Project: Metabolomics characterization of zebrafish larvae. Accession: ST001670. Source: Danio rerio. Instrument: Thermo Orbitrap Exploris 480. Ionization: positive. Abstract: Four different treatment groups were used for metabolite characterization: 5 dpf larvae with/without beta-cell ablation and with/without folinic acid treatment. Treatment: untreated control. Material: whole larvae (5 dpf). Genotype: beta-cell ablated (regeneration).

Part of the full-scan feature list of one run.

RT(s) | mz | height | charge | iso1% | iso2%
637 | 84.081 | 3.2e5 | 1 | 6 | -
637 | 102.091 | 2.5e5 | - | - | -
637 | 161.128 | 2.3e5 | 1 | 7 | -
637 | 399.145 | 2.1e5 | 1 | 16 | -
637 | 90.095 | 1.9e5 | - | - | -
637 | 104.107 | 1.2e5 | - | - | -
637 | 191.077 | 1.1e5 | 1 | 12 | -
637 | 279.686 | 8.7e4 | 2 | 38 | -
637 | 190.013 | 7.8e4 | - | - | -
637 | 252.144 | 7.7e4 | - | - | -
637 | 153.120 | 7.0e4 | - | - | -
637 | 190.144 | 6.5e4 | - | - | -
638 | 108.105 | 1.4e5 | - | - | -
638 | 200.185 | 8.3e4 | - | - | -
638 | 169.095 | 8.1e4 | - | - | -
638 | 154.130 | 7.1e4 | - | - | -
639 | 94.111 | 8.9e4 | - | - | -
639 | 199.091 | 7.3e4 | - | - | -
640 | 186.058 | 8.7e4 | - | - | -
641 | 114.066 | 4.9e5 | - | - | -
643 | 82.053 | 1.1e5 | - | - | -
644 | 156.042 | 9.9e4 | - | - | -
644 | 273.021 | 6.4e4 | - | - | -
645 | 325.161 | 9.6e4 | - | - | -
646 | 189.135 | 6.5e5 | 1 | 8 | -
646 | 176.116 | 9.8e4 | - | - | -
646 | 74.096 | 2.5e5 | - | - | -
646 | 197.101 | 1.1e5 | - | - | -
646 | 138.105 | 7.9e4 | - | - | -
647 | 272.018 | 6.6e5 | - | - | -
647 | 130.098 | 3.5e5 | 1 | 6 | -
647 | 184.124 | 2.2e5 | - | - | -
647 | 127.098 | 8.4e4 | - | - | -
649 | 198.190 | 2.5e5 | - | - | -
649 | 188.185 | 8.5e4 | - | - | -
650 | 82.053 | 1.2e5 | - | - | -
650 | 274.013 | 2.6e5 | - | - | -
650 | 199.200 | 1.7e5 | - | - | -
650 | 189.173 | 1.3e5 | - | - | -
650 | 181.170 | 6.5e4 | - | - | -
652 | 132.102 | 1.1e5 | - | - | -
653 | 100.076 | 7.8e4 | - | - | -
655 | 182.173 | 2.7e5 | - | - | -
655 | 172.153 | 1.6e5 | - | - | -
657 | 188.167 | 9.2e4 | - | - | -
657 | 188.165 | 8.6e4 | - | - | -
658 | 74.096 | 2.4e5 | - | - | -
658 | 136.062 | 2.3e5 | - | - | -
660 | 80.037 | 1.4e5 | - | - | -
660 | 88.076 | 2.9e5 | - | - | -
660 | 74.096 | 2.4e5 | - | - | -
660 | 130.086 | 1.3e5 | - | - | -
661 | 89.107 | 6.2e5 | - | - | -
661 | 114.066 | 4.6e5 | - | - | -
662 | 144.982 | 1.8e5 | - | - | -
670 | 89.107 | 5.4e5 | - | - | -
670 | 114.066 | 4.8e5 | - | - | -
670 | 74.096 | 2.6e5 | - | - | -
671 | 169.170 | 1.3e5 | - | - | -
675 | 114.066 | 4.5e5 | - | - | -
675 | 72.081 | 6.0e5 | - | - | -
675 | 89.107 | 5.6e5 | - | - | -
676 | 252.109 | 9.9e4 | - | - | -
676 | 90.055 | 6.5e4 | - | - | -
677 | 268.104 | 1.1e5 | - | - | -
679 | 89.107 | 5.6e5 | - | - | -
679 | 114.066 | 4.5e5 | - | - | -
681 | 194.118 | 2.8e5 | - | - | -
684 | 74.096 | 2.7e5 | - | - | -
687 | 114.066 | 4.5e5 | - | - | -
689 | 155.154 | 1.2e5 | - | - | -
691 | 100.112 | 2.0e5 | - | - | -
702 | 114.066 | 4.3e5 | - | - | -
702 | 74.096 | 2.4e5 | - | - | -
702 | 104.992 | 1.8e5 | - | - | -
702 | 152.118 | 1.1e5 | - | - | -
704 | 100.112 | 1.9e5 | - | - | -
711 | 146.980 | 9.7e4 | - | - | -
714 | 114.066 | 4.1e5 | - | - | -
714 | 104.992 | 1.5e5 | - | - | -
715 | 164.930 | 6.4e4 | - | - | -
718 | 104.992 | 1.9e5 | - | - | -
722 | 114.066 | 4.2e5 | - | - | -
722 | 246.206 | 6.0e5 | 1 | 14 | -
726 | 264.217 | 1.1e5 | - | - | -
728 | 77.091 | 6.7e5 | - | - | -
728 | 178.123 | 1.2e5 | - | - | -
729 | 170.129 | 1.0e5 | - | - | -
729 | 287.244 | 7.2e4 | - | - | -
731 | 140.002 | 6.8e5 | - | - | -
731 | 146.165 | 1.1e5 | 1 | 10 | -
731 | 262.982 | 7.7e4 | - | - | -
731 | 222.006 | 7.3e4 | - | - | -
736 | 176.139 | 2.4e5 | - | - | -
736 | 182.032 | 8.8e4 | - | - | -
739 | 104.992 | 2.5e5 | - | - | -
746 | 199.039 | 2.6e5 | - | - | -
748 | 351.002 | 6.9e4 | - | - | -
748 | 136.940 | 6.4e4 | - | - | -
753 | 180.979 | 1.3e5 | - | - | -
